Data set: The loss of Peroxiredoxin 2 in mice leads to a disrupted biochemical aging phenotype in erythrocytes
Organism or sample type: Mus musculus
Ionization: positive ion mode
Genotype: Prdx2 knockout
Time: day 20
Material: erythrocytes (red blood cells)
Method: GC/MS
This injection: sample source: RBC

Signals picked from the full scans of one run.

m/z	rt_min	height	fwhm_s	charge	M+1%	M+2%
162.6	16.65	6.5e4	1	-	-	-
188.9	16.65	7.3e4	2	-	-	-
71.2	16.65	6.6e4	2	-	-	-
266.7	16.66	8.6e4	3	-	-	-
222.2	16.66	7.2e4	3	-	-	-
328.1	16.67	7.4e4	5	-	-	-
132.7	16.67	1.9e5	3	-	-	-
399.1	16.67	7.5e4	3	-	-	-
179.1	16.67	6.8e4	4	-	-	-
190.4	16.67	8.7e4	1	-	-	-
204.2	16.67	7.3e4	7	-	-	-
72.3	16.68	2.5e5	3	-	-	-
401.1	16.68	7.9e4	6	-	-	-
324.8	16.68	1.4e5	2	-	-	-
251.1	16.69	8.6e4	2	-	-	-
279.5	16.69	1.1e5	2	-	-	-
340.0	16.69	8.3e4	1	-	-	-
264.9	16.69	1.3e5	5	-	-	-
430.3	16.69	1.2e5	2	-	-	-
189.0	16.69	7.1e4	1	-	-	-
220.9	16.70	1.5e5	2	-	-	-
118.2	16.70	7.6e4	2	-	-	-
203.3	16.70	8.1e4	2	-	-	-
115.1	16.70	6.9e4	2	-	-	-
326.1	16.71	1.3e5	2	-	-	-
223.0	16.71	6.8e4	3	-	-	-
74.8	16.72	1.3e5	4	-	-	-
266.2	16.72	8.2e4	3	-	-	-
429.8	16.72	7.3e4	3	-	-	-
210.0	16.72	7.8e4	3	-	-	-
342.8	16.73	1.4e5	1	1	29	-
163.0	16.73	1.1e5	1	-	-	-
131.3	16.73	7.5e4	2	-	-	-
280.3	16.74	1.4e5	3	-	-	-
295.1	16.74	1.0e5	1	-	-	-
146.1	16.75	9.9e4	4	-	-	-
267.4	16.75	8.3e4	1	-	-	-
416.1	16.75	6.9e4	1	-	-	-
197.2	16.76	1.1e5	2	1	19	18
194.2	16.76	7.6e4	2	-	-	-
357.0	16.76	6.6e4	4	-	-	-
340.5	16.76	2.1e5	3	-	-	-
415.0	16.76	9.4e4	9	-	-	-
430.2	16.77	1.1e5	3	-	-	-
340.1	16.77	8.2e4	3	-	-	-
343.1	16.78	1.7e5	7	-	-	-
431.3	16.78	7.0e4	4	-	-	-
250.9	16.79	8.5e4	3	-	-	-
269.0	16.79	7.2e4	6	-	-	-
55.1	16.79	6.7e4	2	-	-	-
71.5	16.79	7.6e4	2	-	-	-
268.1	16.79	7.7e4	2	-	-	-
66.2	16.80	6.6e4	1	-	-	-
344.2	16.81	8.2e4	2	-	-	-
219.0	16.81	7.5e4	3	-	-	-
222.2	16.81	6.6e4	4	-	-	-
399.0	16.82	8.9e4	1	-	-	-
250.1	16.82	6.5e4	2	-	-	-
340.6	16.82	2.0e5	2	-	-	-
72.2	16.82	1.8e5	2	-	-	-
95.1	16.82	8.3e4	5	-	-	-
355.1	16.83	2.3e5	5	-	-	-
220.7	16.83	9.5e4	2	-	-	-
176.1	16.83	6.5e4	1	-	-	-
264.4	16.83	6.6e4	2	-	-	-
134.1	16.84	8.4e4	1	-	-	-
163.0	16.84	8.3e4	3	-	-	-
179.1	16.84	7.3e4	4	-	-	-
205.1	16.84	1.7e5	2	-	-	-
253.1	16.84	1.2e5	3	-	-	-
279.8	16.84	8.9e4	3	-	-	-
195.1	16.84	8.6e4	3	-	-	-
149.1	16.84	1.2e5	5	-	-	-
340.1	16.84	1.0e5	2	-	-	-
400.9	16.84	6.4e4	3	-	-	-
146.0	16.85	7.9e4	4	-	-	-
415.3	16.85	7.0e4	1	-	-	-
313.2	16.85	6.7e4	1	-	-	-
190.3	16.85	9.3e4	4	-	-	-
117.0	16.85	8.3e4	7	-	-	-
132.3	16.85	6.5e4	3	-	-	-
430.2	16.86	1.0e5	5	-	-	-
96.6	16.86	8.7e4	3	-	-	-
249.1	16.86	1.3e5	3	1	23	-
329.1	16.86	8.1e4	3	-	-	-
210.1	16.86	7.4e4	8	-	-	-
328.1	16.86	7.7e4	2	-	-	-
203.8	16.86	7.1e4	2	-	-	-
417.1	16.86	6.4e4	2	-	-	-
415.1	16.87	1.1e5	3	-	-	-
356.1	16.87	8.6e4	3	-	-	-
239.2	16.88	7.6e4	1	-	-	-
135.1	16.88	1.4e5	3	-	-	-
221.5	16.88	9.7e4	1	-	-	-
194.2	16.88	7.7e4	5	-	-	-
284.0	16.89	6.5e4	1	-	-	-
203.1	16.89	6.5e4	4	-	-	-
204.6	16.89	1.1e5	4	-	-	-
344.1	16.89	7.5e4	1	1	38	-
87.3	16.89	6.6e4	1	-	-	-
